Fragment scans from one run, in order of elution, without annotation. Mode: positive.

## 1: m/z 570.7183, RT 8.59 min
|mass|Int.|
|---|---|
|82.9415|10|
|107.0655|14|
|117.0943|11|
|138.0512|12|
|140.0252|10|
|167.1043|10|
|177.1925|12|
|179.1366|19|
|184.8901|10|
|185.9851|10|
|193.0823|14|
|215.1395|16|
|271.1548|10|
|281.1314|10|
|283.2839|11|
|289.0136|12|
|293.2367|17|
|311.2043|11|
|311.3140|10|
|313.7083|12|
|324.8530|10|
|342.7550|12|
|345.3154|12|
|352.8083|12|
|355.0003|16|
|362.1613|12|
|371.2245|17|
|429.2809|10|
|442.3055|10|
|486.0790|15|
|487.3155|15|
|489.7179|12|
|567.3665|10|
|567.4283|16|
|568.5751|10|
|570.7191|100|

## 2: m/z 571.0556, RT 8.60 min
|mass|Int.|
|---|---|
|117.0902|4|
|131.0273|4|
|152.0009|3|
|157.1207|6|
|175.1206|3|
|182.8793|3|
|186.1184|4|
|191.0089|3|
|195.9552|3|
|215.1514|3|
|226.9512|3|
|255.1366|4|
|255.1628|4|
|262.0070|3|
|284.8799|4|
|305.8805|4|
|329.1894|5|
|343.0939|4|
|360.2560|3|
|438.2689|3|
|488.9225|3|
|567.6826|4|
|569.2491|5|
|569.5508|3|
|571.0515|100|

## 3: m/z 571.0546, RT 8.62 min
|mass|Int.|
|---|---|
|81.0302|5|
|157.1023|3|
|175.1292|2|
|181.0858|3|
|186.1230|5|
|191.9919|3|
|200.9526|2|
|204.0829|2|
|215.1457|6|
|230.9099|3|
|233.1618|3|
|234.1760|2|
|244.1676|2|
|248.1600|2|
|311.7103|2|
|346.9460|2|
|409.2625|3|
|424.7301|2|
|516.3401|2|
|532.2385|3|
|532.3763|3|
|558.7835|3|
|563.3793|3|
|565.6860|2|
|571.0532|100|

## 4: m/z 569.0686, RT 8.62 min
|mass|Int.|
|---|---|
|117.0907|100|
|139.0716|39|
|150.0896|61|
|157.1271|48|
|171.0393|38|
|175.1284|38|
|184.8860|52|
|206.8962|39|
|224.9468|59|
|233.1776|94|
|247.8241|54|
|248.1641|96|
|284.2972|41|
|284.8128|41|
|291.2089|42|
|293.1473|45|
|311.3188|37|
|336.9223|41|
|347.8594|42|
|429.2834|38|
|551.7174|37|
|565.1479|46|
|566.6149|48|

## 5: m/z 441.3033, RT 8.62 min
|mass|Int.|
|---|---|
|107.9658|90|
|162.8854|63|
|162.9152|41|
|164.0562|51|
|169.9757|59|
|172.0130|41|
|188.9962|39|
|195.9693|61|
|199.0639|51|
|207.0228|68|
|208.8669|63|
|220.9973|49|
|233.0237|54|
|240.1853|51|
|264.9400|49|
|267.2079|68|
|291.0211|46|
|294.1765|41|
|311.1784|71|
|315.1596|100|
|346.7888|54|
|374.9741|41|
|381.3239|44|
|394.8092|56|
|396.2783|49|
|399.1976|46|

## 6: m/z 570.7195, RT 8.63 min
|mass|Int.|
|---|---|
|81.0304|4|
|99.0395|3|
|175.1320|4|
|215.1427|3|
|233.1678|7|
|244.1702|4|
|295.8900|3|
|331.2173|3|
|353.8050|2|
|570.7191|100|

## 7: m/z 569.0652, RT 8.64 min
|mass|Int.|
|---|---|
|81.0315|62|
|117.0927|68|
|157.1056|44|
|160.9696|37|
|168.0395|37|
|183.0993|39|
|186.1316|72|
|215.1460|100|
|235.1847|38|
|244.8570|43|
|251.1285|41|
|260.1787|47|
|267.1797|81|
|273.1910|56|
|282.2743|41|
|283.2882|52|
|284.8168|48|
|317.8694|42|
|424.7325|41|
|447.3043|35|
|458.7990|35|
|467.3004|44|
|477.3406|35|
|479.8428|52|
|505.3269|46|
|543.3100|47|

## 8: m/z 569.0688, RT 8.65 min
|mass|Int.|
|---|---|
|81.0273|83|
|115.0786|30|
|117.0932|62|
|175.1314|99|
|186.1252|100|
|215.1425|79|
|226.9290|35|
|226.9512|34|
|233.1784|34|
|247.8034|37|
|247.8328|88|
|284.2893|33|
|291.2257|31|
|300.8029|29|
|300.8638|30|
|310.3118|43|
|311.3173|28|
|343.2300|28|
|360.7532|28|
|389.2744|32|
|566.5860|50|

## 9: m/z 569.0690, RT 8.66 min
|mass|Int.|
|---|---|
|81.0312|100|
|117.0928|83|
|175.1332|39|
|186.1204|66|
|192.9495|24|
|215.1387|43|
|216.9257|46|
|226.9506|24|
|247.8310|87|
|267.1662|32|
|284.8383|34|
|286.8635|26|
|347.9975|26|
|409.2719|27|
|467.3297|25|
|518.0292|34|
|548.1324|27|
|554.3726|24|
|563.3789|27|
|563.8830|27|
|565.5778|32|
|566.5692|53|

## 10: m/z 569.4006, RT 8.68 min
|mass|Int.|
|---|---|
|80.9482|62|
|95.0882|51|
|115.0828|41|
|117.0887|100|
|175.1344|95|
|184.8918|55|
|186.8842|37|
|244.1697|63|
|248.1574|44|
|266.8482|56|
|282.2943|41|
|284.8186|45|
|313.2007|69|
|352.2339|40|
|352.8026|40|
|360.7599|64|
|383.2636|40|
|447.2810|53|
|487.3266|65|
|504.4287|76|
|526.8825|54|
|545.9714|46|
|563.3676|47|
|563.5546|41|
|566.5766|60|
|567.5917|58|

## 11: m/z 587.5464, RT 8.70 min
|mass|Int.|
|---|---|
|80.9467|11|
|115.0765|7|
|117.0912|10|
|158.9692|10|
|181.0906|9|
|190.9044|8|
|208.9070|7|
|211.1296|23|
|212.1366|8|
|248.8050|7|
|250.9027|8|
|272.1161|11|
|272.1438|8|
|299.1389|100|
|299.6848|8|
|300.1487|19|
|315.2018|10|
|346.7776|8|
|350.2462|8|
|350.7778|7|
|368.9572|7|
|382.2308|9|
|382.7647|12|
|393.2898|8|
|416.8260|7|
|416.8622|7|
|430.7499|7|
|472.7557|9|
|512.1761|9|
|521.8843|11|
|581.5698|8|
|584.2704|7|
|584.4750|8|
|585.3082|10|
|586.0418|25|
|587.5540|79|

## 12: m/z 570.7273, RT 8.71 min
|mass|Int.|
|---|---|
|81.0311|65|
|117.0884|70|
|133.0872|72|
|137.0979|70|
|184.8932|60|
|185.0175|56|
|233.1734|60|
|234.7766|70|
|258.1614|58|
|317.8784|65|
|331.2147|100|
|346.7692|88|
|346.8280|58|
|350.2049|95|
|353.8049|74|
|372.7414|56|
|429.2976|58|
|472.1755|70|
|473.7412|63|
|480.9439|56|
|482.9900|70|
|551.5248|58|
|553.4451|100|
|566.7210|81|

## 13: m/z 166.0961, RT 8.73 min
|mass|Int.|
|---|---|
|85.9495|6|
|107.0583|3|
|109.0372|3|
|122.0808|4|
|124.0041|6|
|124.0870|77|
|125.0693|4|
|125.1050|3|
|126.0773|8|
|127.0654|4|
|150.0670|4|
|166.0961|100|

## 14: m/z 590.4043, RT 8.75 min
|mass|Int.|
|---|---|
|108.0888|4|
|117.0901|5|
|122.0468|4|
|184.8920|7|
|208.1091|4|
|215.1514|5|
|226.1396|4|
|254.2492|10|
|264.2657|11|
|273.1785|4|
|284.8176|5|
|288.8400|4|
|291.2177|4|
|305.8708|4|
|310.3056|6|
|331.2321|6|
|337.0913|5|
|352.8027|8|
|410.4402|5|
|420.7831|5|
|487.3211|4|
|541.7936|4|
|546.9149|5|
|558.0215|4|
|566.3895|6|
|576.5602|12|
|587.4856|9|
|587.5526|100|
|588.3872|8|
|588.5024|5|
|588.5567|38|
|588.6274|4|
|588.8986|6|
|590.4031|72|

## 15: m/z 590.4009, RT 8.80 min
|mass|Int.|
|---|---|
|81.0321|5|
|117.0904|6|
|140.0682|2|
|186.1256|5|
|215.1456|3|
|236.2393|4|
|247.8335|2|
|252.8829|3|
|264.2680|4|
|267.1756|4|
|273.1946|2|
|352.7937|3|
|576.5706|7|
|583.0677|2|
|587.4099|3|
|587.5499|56|
|588.3913|2|
|588.5527|30|
|590.4010|100|

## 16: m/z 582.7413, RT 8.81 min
|mass|Int.|
|---|---|
|81.0326|28|
|115.0700|11|
|117.0893|100|
|175.1345|40|
|186.1238|34|
|190.0350|11|
|197.1169|13|
|211.1238|14|
|215.1441|35|
|225.1182|11|
|226.9507|10|
|228.8148|13|
|233.1495|12|
|233.1747|54|
|244.1656|28|
|247.8352|21|
|248.8622|10|
|255.1504|12|
|267.1735|20|
|273.1761|11|
|291.7184|10|
|293.2188|11|
|299.1400|97|
|300.1425|24|
|302.2003|11|
|303.2185|10|
|371.2392|10|
|415.3635|11|
|429.2677|14|
|467.7936|10|
|481.2391|10|
|573.5585|10|
|579.5640|12|
|579.8996|10|
|580.6151|14|

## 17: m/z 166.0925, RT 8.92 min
|mass|Int.|
|---|---|
|83.0622|5|
|85.0407|3|
|94.0623|3|
|110.0813|3|
|124.0853|100|
|125.0799|7|
|126.0710|3|
|126.1021|4|
|148.0831|7|
|150.0599|3|

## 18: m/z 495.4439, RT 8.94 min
|mass|Int.|
|---|---|
|85.1015|7|
|90.9762|25|
|109.0995|6|
|122.9822|7|
|158.9426|9|
|158.9673|27|
|159.1144|8|
|162.8976|6|
|183.1790|10|
|183.2039|7|
|184.8862|9|
|185.8885|5|
|187.0337|15|
|191.0074|10|
|226.9293|8|
|226.9524|11|
|235.1686|6|
|239.2292|9|
|250.2614|29|
|251.2656|6|
|257.2307|8|
|263.9035|6|
|284.8142|28|
|310.8303|6|
|310.8876|7|
|321.2367|8|
|326.8473|7|
|337.0657|5|
|365.9768|6|
|453.2093|6|
|476.2621|8|
|479.4648|11|
|491.9630|9|
|493.2109|6|
|493.5509|7|
|495.4396|100|

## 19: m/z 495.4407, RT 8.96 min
|mass|Int.|
|---|---|
|95.0844|6|
|99.0769|6|
|101.0701|10|
|109.1104|11|
|158.9638|18|
|159.9653|7|
|162.8907|6|
|162.9078|8|
|183.1225|6|
|190.9019|6|
|193.1932|6|
|203.1062|6|
|211.2056|6|
|212.0748|6|
|222.2162|9|
|244.8398|7|
|282.8251|18|
|284.8139|23|
|293.0905|9|
|326.8281|8|
|326.8806|8|
|363.1646|7|
|371.1620|7|
|374.2269|6|
|375.7867|8|
|376.9636|6|
|435.2484|7|
|457.2935|7|
|478.4728|6|
|479.4132|8|
|479.4682|12|
|481.3297|9|
|493.2936|9|
|493.3610|10|
|493.5421|6|
|495.4387|100|

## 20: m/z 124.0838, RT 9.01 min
|mass|Int.|
|---|---|
|82.0617|1|
|83.0413|1|
|83.0594|2|
|108.0639|1|
|108.0831|1|
|124.0865|100|

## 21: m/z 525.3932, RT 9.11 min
|mass|Int.|
|---|---|
|80.9538|11|
|100.9949|10|
|104.0071|9|
|121.0980|6|
|143.0414|7|
|181.0831|6|
|184.8874|23|
|190.9005|52|
|191.9041|10|
|208.9085|11|
|216.9148|8|
|245.0154|6|
|245.1523|26|
|273.0733|6|
|276.0916|6|
|285.2347|8|
|288.9557|5|
|298.3334|8|
|320.8720|8|
|325.2086|25|
|339.0836|6|
|365.9768|7|
|383.0198|7|
|397.0104|6|
|412.7392|7|
|432.9898|6|
|450.8700|7|
|509.4631|8|
|510.1568|29|
|512.1589|7|
|522.3995|9|
|522.5497|10|
|522.5962|100|
|523.5144|11|
|523.5978|14|
|525.3906|59|

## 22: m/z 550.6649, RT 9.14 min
|mass|Int.|
|---|---|
|87.0525|15|
|179.9713|9|
|184.8895|27|
|189.0077|9|
|202.8943|9|
|215.1164|13|
|232.9613|10|
|233.0314|16|
|233.9811|8|
|240.2560|15|
|264.2703|20|
|265.9650|13|
|268.3006|14|
|281.2944|12|
|285.9537|10|
|286.8458|13|
|298.3495|100|
|299.3467|18|
|301.3654|11|
|313.1151|8|
|322.1357|11|
|332.8173|8|
|335.1461|9|
|341.1606|10|
|352.8020|10|
|382.9526|13|
|408.3663|8|
|412.8557|10|
|415.0599|10|
|418.9868|9|
|456.8512|15|
|466.8812|12|
|485.4091|14|
|512.9073|12|
|548.0387|8|
|548.5909|9|

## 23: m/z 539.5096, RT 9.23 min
|mass|Int.|
|---|---|
|80.9505|7|
|83.0881|9|
|93.0689|5|
|95.0828|9|
|97.0671|5|
|107.0836|6|
|121.1007|7|
|122.1144|6|
|143.1092|5|
|158.9636|8|
|177.1120|5|
|177.1588|12|
|182.8988|6|
|191.1812|6|
|226.9589|6|
|229.2113|11|
|237.2162|14|
|243.9373|5|
|247.2174|8|
|247.2474|10|
|263.2543|8|
|265.2535|28|
|266.2523|6|
|282.2823|26|
|283.2603|11|
|299.3042|19|
|311.2924|100|
|312.2992|19|
|344.1023|5|
|380.2644|5|
|444.3772|9|
|496.9529|5|
|536.4319|6|
|537.4059|5|
|537.4492|17|
|537.5349|6|

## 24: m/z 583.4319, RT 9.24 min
|mass|Int.|
|---|---|
|95.0886|22|
|97.0672|9|
|157.1230|14|
|163.1042|18|
|171.1059|12|
|177.0846|13|
|184.8882|10|
|186.9638|12|
|195.1751|11|
|213.9879|12|
|219.1893|10|
|222.1299|17|
|238.0813|11|
|247.2546|18|
|248.8655|32|
|248.9860|11|
|272.0327|13|
|293.1394|10|
|299.1429|28|
|299.2571|10|
|311.1751|11|
|311.2949|18|
|319.1536|14|
|319.8833|16|
|325.3160|11|
|327.2198|13|
|368.7513|14|
|431.8805|12|
|447.7230|9|
|546.4551|10|
|558.0190|13|
|579.8087|10|
|580.5426|16|
|581.4147|9|
|581.7693|14|
|583.4308|100|

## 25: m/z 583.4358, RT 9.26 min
|mass|Int.|
|---|---|
|116.0818|24|
|123.1187|25|
|136.1157|33|
|144.0666|22|
|161.1318|35|
|169.0334|25|
|212.1332|34|
|216.9195|23|
|224.2485|33|
|231.0992|20|
|245.0629|35|
|264.2807|34|
|266.2569|22|
|266.9630|20|
|269.2285|31|
|269.9420|33|
|282.2566|24|
|285.2415|24|
|299.1364|53|
|299.3182|25|
|300.1400|23|
|303.2256|21|
|305.2247|21|
|305.2379|27|
|311.2981|51|
|333.2827|45|
|418.0995|22|
|420.7919|30|
|421.9350|25|
|472.7179|21|
|509.3607|38|
|523.3185|21|
|529.7736|21|
|581.2838|26|
|581.3949|34|
|583.4309|100|

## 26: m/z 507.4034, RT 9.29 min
|mass|Int.|
|---|---|
|101.0532|5|
|158.9601|5|
|169.0306|4|
|181.0873|5|
|185.8913|6|
|197.9913|3|
|208.0470|3|
|214.0291|5|
|236.2086|3|
|257.2088|4|
|271.0782|6|
|273.7603|7|
|277.1017|3|
|310.2415|4|
|340.9637|4|
|342.9080|6|
|365.1667|4|
|368.8594|4|
|380.9208|4|
|415.7765|3|
|416.7701|4|
|436.9741|6|
|447.2652|4|
|496.6535|3|
|504.2924|8|
|504.4053|4|
|504.8088|4|
|505.2690|4|
|505.3327|20|
|507.4051|100|

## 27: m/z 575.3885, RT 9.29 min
|mass|Int.|
|---|---|
|87.0446|4|
|90.9762|19|
|147.1214|5|
|200.9495|12|
|208.9161|4|
|216.9270|4|
|219.0838|5|
|223.1691|5|
|226.9512|7|
|242.8503|5|
|261.1178|3|
|285.1349|4|
|295.8952|3|
|313.3208|4|
|323.1726|4|
|342.8686|5|
|355.2443|3|
|404.9658|10|
|425.2052|4|
|439.8080|3|
|440.9493|3|
|505.8551|6|
|507.3127|7|
|507.4021|100|
|508.4020|30|
|508.8352|6|
|509.4123|5|
|518.3157|4|
|525.8558|3|
|527.3687|5|
|536.1040|4|
|539.3382|3|
|573.2902|4|
|573.3783|14|
|573.4561|18|
|573.5152|4|

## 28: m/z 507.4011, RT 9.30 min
|mass|Int.|
|---|---|
|134.9901|4|
|169.0045|6|
|169.0358|7|
|170.0278|10|
|225.1075|5|
|226.9475|6|
|230.1805|7|
|265.2502|5|
|285.0471|5|
|298.0748|5|
|306.8958|5|
|319.0884|5|
|340.9673|5|
|366.1831|7|
|397.1539|7|
|414.7597|7|
|415.2238|5|
|441.0164|13|
|503.3202|4|
|504.4098|6|
|505.3353|15|
|507.4018|100|

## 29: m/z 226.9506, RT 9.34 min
|mass|Int.|
|---|---|
|90.9757|100|
|91.9797|10|
|117.9799|8|
|140.9970|10|
|141.9834|7|
|145.9611|6|
|146.0742|12|
|158.9634|48|
|161.9634|7|
|179.9784|7|
|185.9825|14|
|208.0324|6|

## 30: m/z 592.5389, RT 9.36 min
|mass|Int.|
|---|---|
|90.9777|8|
|97.0980|8|
|99.0791|10|
|121.1029|7|
|123.1142|8|
|129.0779|13|
|135.1127|13|
|169.1548|10|
|218.9188|8|
|218.9782|9|
|224.2087|7|
|226.9437|14|
|233.0235|9|
|243.2225|8|
|245.2317|12|
|257.9999|8|
|258.8846|18|
|263.2343|10|
|265.2505|52|
|293.1430|7|
|311.1476|8|
|311.2942|100|
|312.3030|34|
|313.3040|8|
|318.7731|7|
|359.9179|8|
|363.1531|10|
|424.9245|8|
|468.2728|9|
|574.5638|8|
|589.3879|18|
|589.5143|68|
|590.0624|8|
|590.3746|7|
|590.4285|9|
|590.5085|19|

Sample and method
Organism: Homo sapiens
Acquired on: impact
Method: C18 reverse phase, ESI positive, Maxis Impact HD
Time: day 12
Material: feces
Clinical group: healthy
Extract: ethanol-water (9:1)
Data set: Malawi Legume Study
Repository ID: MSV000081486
